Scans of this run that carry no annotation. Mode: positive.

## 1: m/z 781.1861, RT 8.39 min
(781.188,100%) | (372.101,17%) | (371.097,14%) | (225.042,10%) | (430.084,10%) | (373.097,9%) | (223.063,8%) | (299.061,8%) | (300.060,8%) | (301.058,7%) | (355.065,7%) | (429.088,6%) | (286.006,6%) | (359.027,6%) | (374.100,6%) | (361.031,5%) | (357.069,5%) | (447.114,5%) | (149.046,4%) | (431.091,4%) | (432.087,4%) | (285.009,4%) | (356.073,4%) | (504.112,4%) | (297.085,3%) | (298.090,3%) | (448.124,3%) | (375.091,3%) | (207.027,2%) | (224.062,2%) | (358.078,2%) | (167.055,2%) | (269.973,2%) | (445.121,2%) | (446.146,2%) | (266.994,2%)

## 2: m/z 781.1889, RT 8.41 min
(781.188,100%) | (373.110,14%) | (223.059,10%) | (371.100,9%) | (225.048,9%) | (372.100,9%) | (355.072,8%) | (356.069,7%) | (300.064,7%) | (299.060,7%) | (375.104,6%) | (360.031,6%) | (266.995,5%) | (446.121,5%) | (301.053,4%) | (285.010,4%) | (357.063,4%) | (374.100,4%) | (359.033,4%) | (207.031,4%) | (287.006,4%) | (303.017,3%) | (149.043,3%) | (226.032,3%) | (430.092,3%) | (779.505,3%) | (431.089,3%) | (267.027,3%) | (358.068,3%) | (505.104,3%) | (209.034,3%) | (281.050,3%) | (286.013,2%) | (718.853,2%) | (227.035,2%) | (283.056,2%)

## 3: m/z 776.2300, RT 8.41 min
(299.062,100%) | (371.101,92%) | (355.067,60%) | (225.044,49%) | (445.112,37%) | (297.083,32%) | (356.067,30%) | (359.022,30%) | (285.010,28%) | (281.049,27%) | (372.105,26%) | (91.056,24%) | (223.066,23%) | (266.998,23%) | (772.688,22%) | (447.112,20%) | (215.004,19%) | (283.035,18%) | (431.093,17%) | (503.112,16%) | (429.086,16%) | (373.102,14%) | (268.973,14%) | (300.072,13%) | (149.043,12%) | (446.126,11%) | (273.984,10%) | (286.033,9%) | (301.071,9%) | (275.056,9%) | (197.987,9%) | (478.018,9%) | (563.082,8%) | (171.013,8%) | (227.024,8%) | (286.009,8%)

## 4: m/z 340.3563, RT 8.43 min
(340.357,100%) | (338.340,30%) | (338.109,19%) | (321.319,15%) | (111.115,13%) | (97.099,7%) | (263.990,7%) | (264.239,7%) | (81.067,7%) | (101.956,7%) | (102.083,7%) | (153.126,6%) | (190.161,6%) | (307.245,6%) | (88.076,6%) | (97.061,6%) | (296.289,6%) | (162.906,6%) | (213.085,6%) | (172.168,5%) | (193.193,5%) | (304.173,5%) | (139.111,4%) | (227.882,4%) | (301.144,4%) | (322.271,4%) | (90.966,3%) | (296.332,3%) | (301.074,3%)

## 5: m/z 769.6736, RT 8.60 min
(769.677,100%) | (213.006,48%) | (229.002,46%) | (197.011,42%) | (179.001,40%) | (194.996,27%) | (198.992,22%) | (180.978,20%) | (214.987,20%) | (196.977,15%) | (182.996,12%) | (214.008,12%) | (247.010,10%) | (248.993,10%) | (199.988,10%) | (217.000,10%) | (180.002,8%) | (232.996,8%) | (231.007,7%) | (210.986,7%) | (197.128,6%) | (165.984,6%) | (177.984,6%) | (230.978,6%) | (107.083,6%) | (566.019,6%) | (216.977,6%) | (230.004,6%) | (223.026,5%) | (164.985,5%) | (215.980,5%) | (249.015,5%) | (162.971,4%) | (200.980,4%) | (196.913,4%) | (200.952,4%)

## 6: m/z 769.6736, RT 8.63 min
(769.677,100%) | (229.003,57%) | (179.001,53%) | (213.007,50%) | (197.013,47%) | (180.980,34%) | (196.977,34%) | (214.986,30%) | (194.996,25%) | (198.992,23%) | (232.993,13%) | (210.989,12%) | (164.984,11%) | (215.022,10%) | (233.997,9%) | (230.004,7%) | (247.012,7%) | (198.009,7%) | (181.975,7%) | (184.990,7%) | (137.016,7%) | (277.127,6%) | (180.000,6%) | (231.015,6%) | (212.971,6%) | (166.993,5%) | (196.940,5%) | (200.964,5%) | (199.981,5%) | (191.898,5%) | (211.930,5%) | (122.102,5%) | (707.849,5%) | (176.982,4%) | (170.034,4%) | (211.026,4%)

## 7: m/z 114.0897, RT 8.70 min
(114.091,100%) | (109.008,9%) | (89.950,3%)

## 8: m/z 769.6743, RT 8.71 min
(769.673,100%) | (197.012,38%) | (213.005,31%) | (198.988,26%) | (228.999,26%) | (194.997,23%) | (196.977,20%) | (210.988,19%) | (214.983,19%) | (179.000,17%) | (180.980,16%) | (214.004,14%) | (164.985,11%) | (231.004,9%) | (247.012,8%) | (197.971,7%) | (211.990,7%) | (180.003,6%) | (218.997,6%) | (182.989,5%) | (215.984,5%) | (199.987,5%) | (179.026,5%) | (216.992,5%) | (203.982,4%) | (176.983,4%) | (229.997,4%) | (166.989,4%) | (232.995,4%) | (216.051,3%) | (165.986,3%) | (213.031,3%) | (306.893,3%) | (169.015,3%) | (198.012,3%) | (230.114,3%)

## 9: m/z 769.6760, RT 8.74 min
(769.673,100%) | (197.011,42%) | (229.000,22%) | (179.001,19%) | (194.996,17%) | (210.990,17%) | (213.006,13%) | (198.991,12%) | (199.990,9%) | (196.973,8%) | (180.978,7%) | (214.984,6%) | (230.003,6%) | (235.027,6%) | (195.996,5%) | (214.005,5%) | (267.095,4%) | (198.013,4%) | (231.006,4%) | (234.993,4%) | (133.013,4%) | (164.989,4%) | (182.974,3%) | (232.997,3%) | (136.999,3%) | (216.994,3%) | (230.987,3%) | (180.000,3%) | (247.013,3%) | (182.993,3%) | (214.944,3%) | (197.975,2%) | (371.245,2%) | (268.092,2%) | (155.182,2%) | (223.030,2%)

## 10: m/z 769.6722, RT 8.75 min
(769.675,100%) | (194.997,38%) | (213.006,35%) | (197.010,32%) | (229.002,26%) | (179.000,21%) | (214.986,15%) | (180.981,13%) | (164.986,12%) | (247.009,11%) | (198.990,10%) | (196.975,9%) | (195.997,9%) | (215.988,6%) | (231.007,6%) | (233.000,6%) | (214.008,5%) | (450.291,5%) | (199.993,5%) | (210.992,5%) | (267.090,5%) | (182.996,4%) | (223.011,4%) | (151.024,4%) | (165.983,4%) | (219.002,4%) | (435.295,3%) | (205.024,3%) | (765.625,3%) | (252.002,3%) | (212.973,3%) | (265.074,3%) | (216.958,2%) | (180.000,2%) | (219.109,2%) | (230.980,2%)

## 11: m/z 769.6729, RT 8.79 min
(769.677,100%) | (213.005,47%) | (228.999,42%) | (197.010,36%) | (198.990,26%) | (179.002,25%) | (196.975,24%) | (194.995,20%) | (210.991,20%) | (214.984,18%) | (180.981,14%) | (247.007,12%) | (181.977,11%) | (214.005,10%) | (231.016,9%) | (216.985,8%) | (198.008,8%) | (195.992,7%) | (165.983,7%) | (233.000,7%) | (178.965,6%) | (164.982,6%) | (183.000,6%) | (183.987,5%) | (180.001,5%) | (215.986,5%) | (197.972,5%) | (247.039,5%) | (169.041,4%) | (211.993,4%) | (272.193,4%) | (176.988,4%) | (215.047,4%) | (196.230,4%) | (268.098,4%) | (163.967,4%)

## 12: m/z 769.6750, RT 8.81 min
(769.675,100%) | (197.011,56%) | (198.992,35%) | (213.004,32%) | (229.002,32%) | (179.001,30%) | (194.994,25%) | (214.984,25%) | (180.983,19%) | (196.978,12%) | (182.993,12%) | (164.984,11%) | (230.999,8%) | (247.015,8%) | (232.996,8%) | (195.998,7%) | (151.022,6%) | (199.987,6%) | (203.002,6%) | (212.967,5%) | (214.005,5%) | (153.002,5%) | (297.106,5%) | (198.011,4%) | (210.985,4%) | (231.029,4%) | (205.017,4%) | (171.004,4%) | (486.264,4%) | (285.227,4%) | (445.243,4%) | (766.626,4%) | (230.000,3%) | (431.255,3%) | (119.992,3%) | (169.044,3%)

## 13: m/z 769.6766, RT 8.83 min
(769.674,100%) | (213.006,40%) | (229.001,28%) | (197.013,27%) | (194.994,27%) | (179.002,24%) | (180.980,21%) | (247.011,15%) | (198.989,12%) | (164.988,12%) | (214.982,10%) | (210.990,9%) | (231.007,8%) | (229.998,8%) | (196.977,7%) | (267.094,7%) | (215.983,6%) | (200.987,5%) | (197.974,5%) | (198.006,5%) | (214.009,5%) | (176.987,4%) | (171.014,4%) | (223.025,4%) | (217.000,4%) | (151.013,4%) | (213.969,3%) | (235.017,3%) | (195.994,3%) | (249.045,3%) | (182.978,3%) | (372.191,3%) | (181.985,3%) | (199.044,3%) | (206.017,3%) | (137.007,3%)

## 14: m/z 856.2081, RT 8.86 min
(856.210,100%) | (372.103,37%) | (299.063,32%) | (285.010,30%) | (449.115,23%) | (373.098,22%) | (355.066,21%) | (225.049,20%) | (371.101,18%) | (226.034,15%) | (361.023,15%) | (287.007,14%) | (300.067,13%) | (301.057,13%) | (298.090,12%) | (224.062,11%) | (227.006,11%) | (209.006,10%) | (281.044,10%) | (268.984,10%) | (356.069,10%) | (505.102,10%) | (149.048,9%) | (227.057,9%) | (401.989,9%) | (504.119,9%) | (267.008,9%) | (91.061,9%) | (283.040,9%) | (446.140,9%) | (314.121,8%) | (342.210,8%) | (447.112,8%) | (167.055,7%) | (445.129,7%) | (356.011,7%)

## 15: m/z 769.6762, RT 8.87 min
(769.677,100%) | (229.003,34%) | (197.012,29%) | (198.989,26%) | (213.006,22%) | (194.996,22%) | (179.001,21%) | (214.985,21%) | (180.979,13%) | (196.974,12%) | (247.010,12%) | (164.985,8%) | (210.997,7%) | (182.993,7%) | (211.991,6%) | (181.981,6%) | (232.999,6%) | (198.016,5%) | (199.990,5%) | (179.997,5%) | (135.024,4%) | (231.016,4%) | (249.080,4%) | (195.998,4%) | (165.983,4%) | (215.978,3%) | (372.156,3%) | (166.985,3%) | (435.271,3%) | (136.990,3%) | (178.965,3%) | (214.005,3%) | (215.952,3%) | (556.109,2%) | (85.098,2%) | (155.015,2%)

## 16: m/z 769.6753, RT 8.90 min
(769.680,100%) | (213.005,36%) | (197.011,34%) | (194.995,28%) | (228.999,28%) | (179.001,17%) | (198.989,16%) | (214.986,15%) | (214.008,13%) | (180.980,12%) | (210.989,12%) | (247.015,8%) | (195.997,7%) | (231.010,7%) | (135.027,6%) | (198.013,6%) | (230.003,4%) | (211.993,4%) | (417.273,4%) | (164.983,4%) | (178.964,4%) | (182.999,4%) | (249.081,4%) | (152.993,4%) | (181.979,3%) | (215.982,3%) | (315.133,3%) | (281.092,3%) | (196.966,3%) | (151.011,3%) | (166.972,3%) | (165.986,3%) | (231.056,2%) | (162.966,2%) | (152.026,2%) | (236.974,2%)

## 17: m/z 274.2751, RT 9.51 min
(274.277,100%) | (231.140,14%) | (134.067,8%) | (256.272,8%) | (176.105,7%) | (106.085,6%)

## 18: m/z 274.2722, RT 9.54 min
(274.270,100%) | (88.078,13%) | (231.124,8%)

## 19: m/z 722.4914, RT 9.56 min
(663.452,100%) | (685.433,95%) | (439.201,86%) | (495.261,77%) | (664.443,42%) | (383.143,32%) | (607.384,26%) | (327.076,24%) | (496.264,21%) | (251.046,20%) | (551.332,19%) | (608.389,15%) | (552.342,14%) | (686.460,12%) | (328.058,10%) | (233.032,8%) | (384.142,8%) | (327.106,8%) | (307.113,7%) | (308.117,7%) | (665.461,7%) | (668.238,7%) | (719.505,7%) | (215.023,6%) | (609.397,6%) | (274.195,6%) | (135.102,6%) | (497.247,6%) | (439.113,5%) | (251.125,5%) | (328.087,5%) | (161.121,5%) | (659.514,5%) | (554.344,4%) | (658.959,4%) | (497.059,4%)

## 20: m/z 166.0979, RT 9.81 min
(166.095,100%) | (124.083,35%) | (149.111,17%) | (125.070,16%) | (139.117,13%) | (120.080,11%) | (126.077,10%) | (148.086,9%) | (95.058,9%) | (96.069,8%) | (121.074,8%) | (107.061,7%) | (122.088,6%) | (140.126,5%)

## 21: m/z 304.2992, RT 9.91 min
(304.303,100%) | (91.052,23%) | (213.238,12%) | (80.051,11%) | (147.095,11%) | (187.137,9%) | (256.987,8%) | (82.024,6%) | (286.273,6%) | (302.296,4%)

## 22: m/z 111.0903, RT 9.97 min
(111.090,100%) | (98.015,5%)

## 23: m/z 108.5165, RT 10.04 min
(87.003,100%) | (96.008,84%) | (106.014,46%) | (97.008,33%) | (98.011,22%) | (88.002,20%) | (86.004,12%) | (105.014,10%) | (97.981,8%) | (78.999,6%) | (95.028,5%) | (89.001,5%) | (93.956,4%) | (100.011,4%) | (89.880,4%) | (99.947,4%)

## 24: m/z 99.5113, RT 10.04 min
(97.008,100%) | (88.003,38%) | (98.007,20%) | (87.003,10%) | (78.996,6%) | (89.001,5%)

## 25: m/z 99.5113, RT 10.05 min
(97.008,100%) | (88.004,51%) | (87.002,39%) | (98.005,29%) | (96.009,22%) | (78.996,11%) | (79.995,7%) | (90.950,6%) | (89.000,6%) | (93.002,5%) | (88.058,3%) | (88.026,3%)

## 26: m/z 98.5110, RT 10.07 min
(87.003,100%) | (96.008,88%) | (97.008,27%) | (88.003,9%) | (95.011,6%) | (77.997,6%) | (86.007,5%) | (90.949,4%)

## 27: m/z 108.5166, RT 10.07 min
(87.003,100%) | (96.008,63%) | (77.998,12%) | (105.016,11%) | (86.006,10%) | (98.014,5%) | (95.008,4%)

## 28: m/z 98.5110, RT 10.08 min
(96.008,100%) | (87.003,94%) | (77.997,13%) | (97.008,8%) | (88.004,6%) | (86.005,4%) | (90.946,3%) | (95.011,3%)

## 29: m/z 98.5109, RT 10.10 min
(87.003,100%) | (96.008,89%) | (77.997,10%) | (97.009,8%) | (90.947,7%) | (95.010,6%) | (86.004,5%)

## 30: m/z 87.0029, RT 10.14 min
(87.001,100%) | (75.008,65%)

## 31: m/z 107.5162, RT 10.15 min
(86.006,100%) | (87.002,74%) | (95.009,64%) | (96.011,25%) | (105.028,15%) | (77.000,13%) | (93.019,10%) | (84.014,9%) | (106.013,8%) | (104.019,8%) | (88.933,7%) | (99.949,7%) | (88.912,5%)

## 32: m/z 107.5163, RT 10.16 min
(86.004,100%) | (95.010,79%) | (87.004,78%) | (77.000,29%) | (96.007,22%) | (94.012,11%) | (98.013,11%) | (93.016,11%) | (75.015,10%) | (105.014,9%) | (98.951,8%) | (90.946,8%) | (87.091,8%) | (99.015,8%) | (88.936,7%)

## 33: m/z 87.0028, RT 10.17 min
(87.003,100%) | (84.015,20%) | (76.998,18%)

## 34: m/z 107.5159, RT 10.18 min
(86.006,100%) | (95.010,83%) | (87.002,43%) | (88.934,29%) | (93.019,24%) | (96.008,21%) | (97.008,20%) | (105.020,16%) | (90.946,12%) | (81.031,10%) | (93.069,8%) | (94.983,8%) | (98.942,7%) | (86.085,6%) | (79.051,6%) | (85.981,4%)

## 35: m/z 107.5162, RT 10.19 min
(86.004,100%) | (95.010,71%) | (87.002,29%) | (96.006,24%) | (93.019,15%) | (77.998,15%) | (94.026,14%) | (97.005,14%) | (98.948,13%) | (90.946,9%) | (88.928,9%) | (90.934,8%) | (89.939,6%)

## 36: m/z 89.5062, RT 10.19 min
(87.003,100%) | (77.998,10%) | (86.003,6%) | (88.004,3%)

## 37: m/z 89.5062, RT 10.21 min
(87.003,100%) | (86.005,9%) | (77.996,5%)

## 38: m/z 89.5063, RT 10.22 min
(87.002,100%) | (77.997,11%) | (86.004,7%)

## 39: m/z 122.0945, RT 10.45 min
(105.068,100%) | (122.095,27%) | (99.949,18%) | (79.053,13%) | (105.047,12%) | (103.056,9%) | (95.046,8%) | (110.969,8%) | (111.962,7%)

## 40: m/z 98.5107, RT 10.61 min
(87.003,100%) | (96.007,48%) | (90.946,20%) | (78.000,17%) | (78.041,15%) | (96.093,13%) | (86.006,11%) | (95.010,8%) | (80.990,8%)

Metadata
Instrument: maXis 4G
Run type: blank
Title: AMG Bloom Attack
Keywords: bacteria, cultures, bloom
